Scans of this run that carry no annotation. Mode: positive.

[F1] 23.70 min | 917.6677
>60%: 917.667. <5%: 612.458.

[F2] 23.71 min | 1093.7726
>60%: 1093.771. <5%: 811.517 / 812.522 / 815.546 / 816.553.

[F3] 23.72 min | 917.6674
>60%: 917.666.

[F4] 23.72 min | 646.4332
>60%: 646.433. <5%: 136.037 / 307.262 / 580.394 / 580.897 / 612.421 / 612.923 / 613.421 / 628.490.

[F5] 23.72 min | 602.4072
>60%: 602.407. <5%: 599.911 / 600.415.

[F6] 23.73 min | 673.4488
>60%: 673.449. <5%: 227.200 / 602.910 / 603.411.

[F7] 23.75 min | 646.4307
>60%: 646.432. <5%: 580.397 / 580.894 / 612.419 / 612.920 / 613.422.

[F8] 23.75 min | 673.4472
>60%: 673.449. <5%: 227.200 / 265.963 / 309.279 / 602.911 / 603.409 / 671.541.

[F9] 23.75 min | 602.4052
>60%: 602.406. <5%: 599.914.

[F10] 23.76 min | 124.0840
>60%: 124.087. 25-60%: 122.096. 5-25%: 62.929 / 64.927 / 83.060. <5%: 77.038 / 79.054 / 82.064 / 103.955 / 105.044 / 105.953 / 106.065 / 107.073 / 121.088 / 121.966.

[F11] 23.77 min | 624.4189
>60%: 624.419. <5%: 384.247 / 621.926 / 622.429.

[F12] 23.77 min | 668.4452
>60%: 668.445. 5-25%: 634.432. <5%: 227.200 / 307.263 / 309.279 / 602.404 / 602.907 / 603.409 / 634.933 / 635.435 / 635.938 / 666.458.

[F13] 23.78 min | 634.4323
>60%: 634.433. 5-25%: 226.951. <5%: 90.977 / 158.964 / 362.928 / 602.408 / 602.909 / 603.413 / 632.446.

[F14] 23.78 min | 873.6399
>60%: 873.642. <5%: 226.951.

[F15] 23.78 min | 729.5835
>60%: 729.584. 5-25%: 686.438. <5%: 624.919 / 687.442 / 695.463 / 695.964.

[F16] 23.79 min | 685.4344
>60%: 685.435. <5%: 682.960 / 683.454.

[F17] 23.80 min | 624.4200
>60%: 624.421. <5%: 621.928 / 622.432.

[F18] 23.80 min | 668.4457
>60%: 668.447. 5-25%: 634.433. <5%: 307.263 / 602.408 / 602.910 / 634.935 / 635.437.

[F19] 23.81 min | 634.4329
>60%: 634.433. <5%: 90.977 / 226.952 / 362.928 / 569.455 / 602.409 / 602.909 / 632.446.

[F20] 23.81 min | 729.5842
>60%: 729.584. 25-60%: 686.438. 5-25%: 687.441. <5%: 624.922 / 685.435 / 688.444 / 695.463 / 695.965 / 696.463.

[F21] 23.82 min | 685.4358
>60%: 685.435. <5%: 682.956 / 683.460.

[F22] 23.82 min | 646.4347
>60%: 646.434. <5%: 309.280 / 643.943 / 644.445.

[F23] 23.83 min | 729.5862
>60%: 729.585. 25-60%: 686.439. 5-25%: 687.442 / 695.464. <5%: 685.433 / 688.444 / 695.966 / 696.465.

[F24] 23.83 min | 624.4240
>60%: 624.421. <5%: 621.930 / 622.426.

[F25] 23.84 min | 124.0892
>60%: 124.087. 25-60%: 122.096. 5-25%: 62.929 / 64.927 / 83.060. <5%: 77.038 / 79.054 / 82.065 / 106.065 / 107.073 / 121.089 / 121.966.

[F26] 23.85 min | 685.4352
>60%: 685.434. <5%: 307.264 / 682.956 / 683.463.

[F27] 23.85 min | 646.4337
>60%: 646.434. <5%: 309.280 / 643.940 / 644.444.

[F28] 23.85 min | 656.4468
>60%: 656.446. <5%: 309.279 / 624.419 / 624.921 / 625.425 / 654.428 / 654.458 / 654.929.

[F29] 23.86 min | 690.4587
>60%: 690.459. 5-25%: 656.447 / 656.948. <5%: 227.201 / 307.265 / 624.420 / 624.923 / 625.422 / 657.452 / 657.953 / 688.443.

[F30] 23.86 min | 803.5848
>60%: 803.584. <5%: 463.252.

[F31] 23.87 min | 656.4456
>60%: 656.446. <5%: 309.279 / 624.419 / 624.921 / 625.425 / 654.430 / 654.455 / 654.936.

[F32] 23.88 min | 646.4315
>60%: 646.433. <5%: 309.280 / 576.470 / 643.941 / 644.443.

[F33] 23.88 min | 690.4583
>60%: 690.460. 5-25%: 656.447. <5%: 227.202 / 307.264 / 309.279 / 624.420 / 624.921 / 625.421 / 655.439 / 655.941 / 656.949 / 657.451 / 687.967 / 688.468.

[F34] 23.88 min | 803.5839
>60%: 803.585. <5%: 668.447 / 801.061.

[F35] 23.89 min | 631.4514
>60%: 563.464. 25-60%: 564.468. 5-25%: 90.976 / 565.470. <5%: 287.196 / 597.389.

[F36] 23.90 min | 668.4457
>60%: 668.447. <5%: 85.997 / 129.988 / 305.249 / 309.279 / 331.223 / 563.463 / 599.461 / 665.954 / 666.456.

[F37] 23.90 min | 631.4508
>60%: 563.464. 25-60%: 564.468. 5-25%: 90.977 / 565.470. <5%: 287.195 / 597.388 / 597.891.

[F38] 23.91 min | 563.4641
>60%: 563.465. 5-25%: 561.396.

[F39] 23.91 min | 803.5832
>60%: 803.585. <5%: 668.447 / 668.951.

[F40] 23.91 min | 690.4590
>60%: 690.460. <5%: 307.263 / 655.440 / 655.941 / 656.446 / 656.948.

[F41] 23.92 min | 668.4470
>60%: 668.447. <5%: 85.997 / 129.988 / 305.248 / 309.279 / 331.222 / 599.460 / 665.954 / 666.455.

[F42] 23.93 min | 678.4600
>60%: 678.460. 5-25%: 646.435. <5%: 307.263 / 309.281 / 646.936 / 647.437 / 647.939 / 676.439 / 676.473 / 676.941.

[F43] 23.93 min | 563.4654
>60%: 563.464. 5-25%: 561.396. <5%: 226.953.

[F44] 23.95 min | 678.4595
>60%: 678.459. <5%: 309.278 / 646.433 / 646.935 / 647.436 / 676.440 / 676.473 / 676.941.

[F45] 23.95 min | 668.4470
>60%: 668.447. <5%: 129.988 / 305.248 / 309.279 / 331.222 / 599.462 / 665.955 / 666.456.

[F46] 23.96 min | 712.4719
>60%: 712.473. 5-25%: 678.459 / 678.962. <5%: 227.200 / 307.263 / 646.432 / 646.937 / 676.442 / 679.462 / 679.964 / 709.982 / 710.480.

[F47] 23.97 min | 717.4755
>60%: 717.475. <5%: 227.201 / 309.280 / 646.937 / 714.989 / 715.488 / 715.547.

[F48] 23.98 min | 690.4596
>60%: 690.460. <5%: 305.247 / 309.279 / 370.232 / 626.473 / 655.437 / 687.965 / 688.473.

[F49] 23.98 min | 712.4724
>60%: 712.473. 5-25%: 678.460. <5%: 227.201 / 307.265 / 646.432 / 677.451 / 677.955 / 678.961 / 679.460 / 709.983.

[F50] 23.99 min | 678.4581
>60%: 678.459. 5-25%: 676.442. <5%: 309.278 / 612.453 / 646.433 / 646.935 / 647.440 / 676.944.

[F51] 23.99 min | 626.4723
>60%: 626.472. 5-25%: 370.233 / 624.420 / 624.921. <5%: 371.236.

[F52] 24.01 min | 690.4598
>60%: 690.460. <5%: 305.248 / 309.279 / 370.233 / 626.472 / 655.436 / 687.967 / 688.469.

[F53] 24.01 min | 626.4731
>60%: 626.473. 5-25%: 370.233 / 624.422 / 624.922. <5%: 120.003 / 371.237.

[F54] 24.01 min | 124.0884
>60%: 124.087. 25-60%: 122.096. 5-25%: 64.927 / 83.060. <5%: 62.929 / 77.039 / 79.054 / 82.065 / 103.955 / 105.044 / 106.065 / 107.073 / 121.088 / 121.966.

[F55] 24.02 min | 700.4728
>60%: 700.473. 5-25%: 668.446 / 668.948 / 698.451 / 698.955. <5%: 90.977 / 226.952 / 309.279 / 563.465 / 564.467 / 669.449.

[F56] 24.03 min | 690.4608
>60%: 690.460. <5%: 305.247 / 309.280 / 370.233 / 626.473 / 687.967 / 688.469.

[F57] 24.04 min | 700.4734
>60%: 700.473. 5-25%: 668.447. <5%: 90.976 / 226.952 / 309.279 / 362.925 / 563.464 / 564.468 / 668.949 / 669.449 / 669.953 / 698.454 / 698.540 / 698.956.

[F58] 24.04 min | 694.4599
>60%: 626.473 / 691.964. 25-60%: 627.477 / 692.468. 5-25%: 309.279 / 370.233 / 628.477 / 691.464 / 694.467.

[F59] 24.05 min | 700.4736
>60%: 700.473. <5%: 90.976 / 158.963 / 226.952 / 307.264 / 309.280 / 362.927 / 430.914 / 563.464 / 564.468 / 668.449 / 668.948 / 669.450 / 698.453 / 698.954.

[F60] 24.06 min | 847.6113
>60%: 847.612. <5%: 226.952.

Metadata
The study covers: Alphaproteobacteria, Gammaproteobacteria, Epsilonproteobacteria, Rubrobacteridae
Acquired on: maXis
Preparation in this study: Cultures (100 mL, mostly ASW/HD 1:10) grown 3-5 days; biomass extracted with acetone, reconstituted in acetonitrile; UPLC C18 column, positive ESI, Bruker maXis HD QToF, data-dependent MS/MS.
Sample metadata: method: C18 reversed phase, positive ESI, maXis QToF; material: bacterial cells; extract: acetone extract of biomass
Dataset: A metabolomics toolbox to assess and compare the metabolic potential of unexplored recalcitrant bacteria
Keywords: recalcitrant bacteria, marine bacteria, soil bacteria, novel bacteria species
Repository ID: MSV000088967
